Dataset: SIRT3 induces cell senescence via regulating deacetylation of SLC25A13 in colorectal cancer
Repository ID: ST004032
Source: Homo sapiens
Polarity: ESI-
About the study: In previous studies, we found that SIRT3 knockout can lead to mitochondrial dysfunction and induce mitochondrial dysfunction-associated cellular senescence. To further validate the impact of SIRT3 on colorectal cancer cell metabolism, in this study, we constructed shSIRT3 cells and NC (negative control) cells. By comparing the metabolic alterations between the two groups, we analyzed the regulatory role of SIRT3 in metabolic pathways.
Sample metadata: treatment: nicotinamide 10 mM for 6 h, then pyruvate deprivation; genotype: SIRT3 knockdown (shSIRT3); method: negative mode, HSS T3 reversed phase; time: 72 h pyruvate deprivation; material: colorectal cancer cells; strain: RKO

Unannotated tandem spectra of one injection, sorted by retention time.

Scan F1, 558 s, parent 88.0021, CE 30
53.975|110
59.012|727
60.991|179
71.012|999
86.100|122
88.002|287

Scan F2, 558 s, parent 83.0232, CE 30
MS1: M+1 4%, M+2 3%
66.957|14
68.000|9
83.023|999

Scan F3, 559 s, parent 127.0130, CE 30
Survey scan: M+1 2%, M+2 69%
52.927|37
82.028|284
84.044|139
85.039|254
86.023|85
100.038|71
105.986|38
127.013|999

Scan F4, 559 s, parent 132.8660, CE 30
65.013|59
65.997|13
71.012|21
91.028|35
92.012|12
92.024|89
106.028|8
106.039|30
107.024|51
107.034|321
115.002|40
115.919|10
132.866|999

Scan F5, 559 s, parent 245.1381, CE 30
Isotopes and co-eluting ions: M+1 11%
59.012|999
61.987|573
70.028|110
71.012|111
74.023|471
85.027|140
98.023|62
113.095|57
116.034|259
116.049|102
124.889|62
139.111|317
165.126|58
167.106|260
199.900|185
203.081|732
227.127|176
245.138|896

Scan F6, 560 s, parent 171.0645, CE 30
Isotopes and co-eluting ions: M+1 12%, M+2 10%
78.957|30
126.879|35
127.075|999
128.078|57
171.065|242

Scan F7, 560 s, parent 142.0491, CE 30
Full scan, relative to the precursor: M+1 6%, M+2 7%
99.043|48
99.080|54
114.054|64
116.024|117
142.049|999

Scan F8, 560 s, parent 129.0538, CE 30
57.033|40
58.028|182
59.012|42
61.987|528
65.013|648
71.034|76
74.023|82
85.028|999
86.059|458
88.017|40
88.038|928
89.013|282
101.023|365
103.028|92
112.039|290
129.053|272

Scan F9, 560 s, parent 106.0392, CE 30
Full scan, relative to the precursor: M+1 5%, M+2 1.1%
64.005|27
64.018|101
65.013|254
65.997|45
87.923|8
106.039|999

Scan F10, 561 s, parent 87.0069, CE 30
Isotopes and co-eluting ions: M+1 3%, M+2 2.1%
52.149|17
59.012|24
69.370|18
69.533|29
87.007|999

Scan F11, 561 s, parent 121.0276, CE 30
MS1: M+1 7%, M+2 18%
65.997|5
66.033|11
67.028|15
79.028|15
94.028|166
108.020|15
121.028|999

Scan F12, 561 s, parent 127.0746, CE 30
82.028|468
84.043|126
85.027|89
85.039|494
86.023|126
111.028|74
127.074|999

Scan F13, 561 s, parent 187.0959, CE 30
59.012|50
61.987|210
84.937|41
97.064|55
99.924|320
99.947|63
100.932|45
115.919|174
116.927|128
125.095|999
126.099|66
133.039|38
141.866|914
143.106|43
143.937|51
159.877|589
160.050|85
187.096|825

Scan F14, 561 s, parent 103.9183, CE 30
59.012|68
64.018|13
71.035|11
72.991|173
75.007|150
75.970|10
87.923|17
103.918|999

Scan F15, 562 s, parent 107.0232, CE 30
64.005|133
65.013|999
65.997|392
79.028|21
90.008|42
107.023|215

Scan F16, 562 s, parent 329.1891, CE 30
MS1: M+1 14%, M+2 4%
61.987|8
63.961|10
91.053|10
100.002|39
136.857|6
136.908|6
137.070|12
146.921|5
197.059|35
229.133|115
241.049|32
247.148|6
251.212|24
283.202|8
285.039|21
285.104|51
329.189|999

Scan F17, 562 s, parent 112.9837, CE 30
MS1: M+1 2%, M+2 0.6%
68.994|999
69.033|112
71.023|77
72.007|71
85.028|92
96.007|40
112.983|58

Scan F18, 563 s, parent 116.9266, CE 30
59.012|21
72.007|18
73.028|459
74.023|24
74.031|14
90.008|23
91.028|11
99.007|42
99.924|136
100.924|17
116.927|999

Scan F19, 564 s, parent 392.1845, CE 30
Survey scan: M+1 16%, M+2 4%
61.987|999
229.133|22
329.190|92

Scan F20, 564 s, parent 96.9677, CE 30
78.957|999
96.968|183

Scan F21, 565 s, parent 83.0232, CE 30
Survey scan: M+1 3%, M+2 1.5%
66.957|16
68.000|10
83.023|999

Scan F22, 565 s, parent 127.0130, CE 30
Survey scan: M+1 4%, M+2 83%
82.028|412
83.048|74
84.044|86
85.039|518
86.023|131
100.038|64
127.013|999

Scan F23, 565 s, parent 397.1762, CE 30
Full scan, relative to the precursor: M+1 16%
56.939|22
71.033|21
103.918|24
216.960|26
273.194|583
274.198|41
307.181|82
323.737|20
329.189|999
330.191|123
351.171|844
352.174|107
397.176|39

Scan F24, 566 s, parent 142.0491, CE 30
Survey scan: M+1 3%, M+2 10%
55.054|39
71.048|50
78.917|41
99.043|100
115.029|45
142.049|999

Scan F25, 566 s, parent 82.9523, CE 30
66.957|36
68.000|18
82.952|999

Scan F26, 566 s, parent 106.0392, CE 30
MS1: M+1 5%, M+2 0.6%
64.005|31
64.018|105
65.013|236
65.997|39
87.923|6
101.888|5
106.039|999

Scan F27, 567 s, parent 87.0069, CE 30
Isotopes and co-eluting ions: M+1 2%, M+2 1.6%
57.623|17
58.481|17
59.012|28
69.533|40
87.007|999

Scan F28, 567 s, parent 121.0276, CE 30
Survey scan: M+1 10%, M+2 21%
61.987|10
65.997|6
66.033|14
67.028|12
70.019|6
79.028|17
82.015|6
93.033|10
94.028|167
95.023|6
108.020|15
121.028|999

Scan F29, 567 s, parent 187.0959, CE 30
59.012|61
61.987|188
97.064|67
99.924|345
99.947|58
100.932|40
115.919|223
116.927|113
125.095|999
126.099|75
129.935|45
133.039|41
141.866|844
143.106|64
159.877|527
160.050|73
169.085|58
187.096|872

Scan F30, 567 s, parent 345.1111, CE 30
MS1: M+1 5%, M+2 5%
61.987|67
68.031|165
78.957|87
89.005|68
99.924|83
115.919|35
116.070|749
172.096|103
184.042|75
202.927|83
213.123|999
214.126|85
237.086|96
251.212|62
257.113|185
283.183|256
295.201|203
345.112|131

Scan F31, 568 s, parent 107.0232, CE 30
64.005|135
65.013|999
65.997|324
66.016|42
69.098|36
79.028|29
90.008|46
107.023|228

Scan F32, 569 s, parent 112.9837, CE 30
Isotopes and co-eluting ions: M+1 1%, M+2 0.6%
58.028|29
68.994|999
69.033|112
71.023|98
72.007|85
85.028|109
86.023|30
96.007|27
112.984|63

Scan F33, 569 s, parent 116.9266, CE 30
59.012|14
72.007|12
73.028|359
74.023|17
74.031|13
90.008|20
91.028|10
99.007|30
99.924|150
100.924|15
116.927|999

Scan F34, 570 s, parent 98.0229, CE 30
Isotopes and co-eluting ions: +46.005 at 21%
55.017|124
70.028|53
71.012|310
98.023|999

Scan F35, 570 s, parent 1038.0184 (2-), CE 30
225.159|159
371.228|566
372.231|116
439.229|119
649.365|113
714.372|123
714.870|104
718.355|131
719.345|140
771.881|177
772.382|196
772.881|117
790.376|87
1029.014|343
1029.514|474
1030.014|272
1030.510|95
1038.020|999

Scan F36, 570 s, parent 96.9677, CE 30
78.957|999
96.968|175

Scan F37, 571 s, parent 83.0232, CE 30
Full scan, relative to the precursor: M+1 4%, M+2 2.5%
66.957|20
68.000|9
83.023|999

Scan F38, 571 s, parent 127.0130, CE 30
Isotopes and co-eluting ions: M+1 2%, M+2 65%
64.947|59
66.076|76
67.978|64
82.028|429
83.049|92
84.044|110
85.039|510
86.023|90
100.038|91
127.013|999

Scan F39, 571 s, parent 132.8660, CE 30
65.013|69
65.997|8
68.929|30
71.012|34
72.991|7
91.028|45
92.012|22
92.024|100
106.039|33
107.034|345
115.002|47
115.919|25
132.866|999

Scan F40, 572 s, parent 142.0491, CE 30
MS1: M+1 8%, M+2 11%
99.043|98
99.080|53
114.054|59
115.028|56
116.023|73
142.049|999

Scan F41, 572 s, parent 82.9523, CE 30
66.957|47
68.000|21
69.081|16
82.952|999

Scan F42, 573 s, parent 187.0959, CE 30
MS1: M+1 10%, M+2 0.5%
97.064|47
99.924|26
125.095|999
126.099|69
141.866|95
143.106|27
159.877|29
169.085|38
187.096|772

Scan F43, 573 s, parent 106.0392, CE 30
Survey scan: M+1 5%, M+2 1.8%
64.005|24
64.018|106
65.013|243
65.997|44
79.028|8
106.039|999

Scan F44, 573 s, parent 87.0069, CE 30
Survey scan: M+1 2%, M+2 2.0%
58.114|20
59.012|40
68.174|22
68.779|114
87.007|999

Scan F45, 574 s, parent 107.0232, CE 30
64.005|108
65.013|999
65.997|307
66.016|58
79.028|34
90.008|41
107.024|213

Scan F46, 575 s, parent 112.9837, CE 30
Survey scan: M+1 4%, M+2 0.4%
58.028|24
68.994|999
69.033|105
71.023|79
72.007|75
85.028|83
86.023|23
112.984|59

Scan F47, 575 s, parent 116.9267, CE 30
59.012|21
64.017|9
71.048|10
72.007|13
73.028|410
74.023|24
74.031|16
90.008|21
99.007|37
99.924|146
100.924|21
116.927|999

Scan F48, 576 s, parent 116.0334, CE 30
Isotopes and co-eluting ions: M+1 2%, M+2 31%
59.012|40
65.013|40
71.048|30
72.044|52
73.028|999
74.023|90
88.039|30
89.013|84
90.008|58
98.023|42
99.007|89
99.924|443
116.033|135

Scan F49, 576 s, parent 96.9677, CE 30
78.957|999
96.968|181

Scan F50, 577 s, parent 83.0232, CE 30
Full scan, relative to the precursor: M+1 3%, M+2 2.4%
56.000|8
66.958|15
68.000|9
83.023|999

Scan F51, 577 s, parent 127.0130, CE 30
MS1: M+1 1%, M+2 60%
58.028|92
82.028|333
83.048|65
84.044|109
85.039|481
86.023|116
98.117|41
127.013|999

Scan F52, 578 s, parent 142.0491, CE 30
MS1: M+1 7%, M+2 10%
99.043|86
99.079|41
114.054|80
115.038|37
116.024|86
142.049|999

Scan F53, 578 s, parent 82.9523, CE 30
66.957|40
68.000|15
82.952|999

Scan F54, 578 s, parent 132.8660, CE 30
65.013|40
65.997|7
71.012|16
91.028|28
92.012|8
92.024|60
106.039|23
107.024|36
107.034|216
115.002|24
115.919|15
132.866|999

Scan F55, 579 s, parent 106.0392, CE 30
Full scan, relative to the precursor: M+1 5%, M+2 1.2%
64.005|31
64.018|108
65.013|236
65.997|40
79.028|6
87.923|8
106.039|999

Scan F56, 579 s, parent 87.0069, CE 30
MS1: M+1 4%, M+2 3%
58.907|17
59.012|31
87.007|999

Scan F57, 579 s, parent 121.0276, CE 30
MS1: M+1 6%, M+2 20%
61.986|5
66.033|17
67.028|9
79.028|15
82.015|9
93.033|10
94.028|161
95.023|10
108.020|14
121.028|999

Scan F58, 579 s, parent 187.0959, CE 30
59.012|47
61.987|159
84.937|34
97.064|45
99.924|245
99.947|56
100.932|42
115.919|137
116.926|100
125.095|999
126.099|55
141.866|818
143.106|39
159.877|504
160.050|47
169.085|35
175.940|36
187.096|780

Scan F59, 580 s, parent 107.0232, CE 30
64.005|106
65.013|999
65.997|264
66.016|42
69.081|27
90.008|42
107.024|204

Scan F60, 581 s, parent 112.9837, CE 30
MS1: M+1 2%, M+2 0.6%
58.028|22
68.994|999
69.033|94
71.012|26
71.023|83
72.007|68
84.989|21
85.028|101
86.023|50
112.984|26
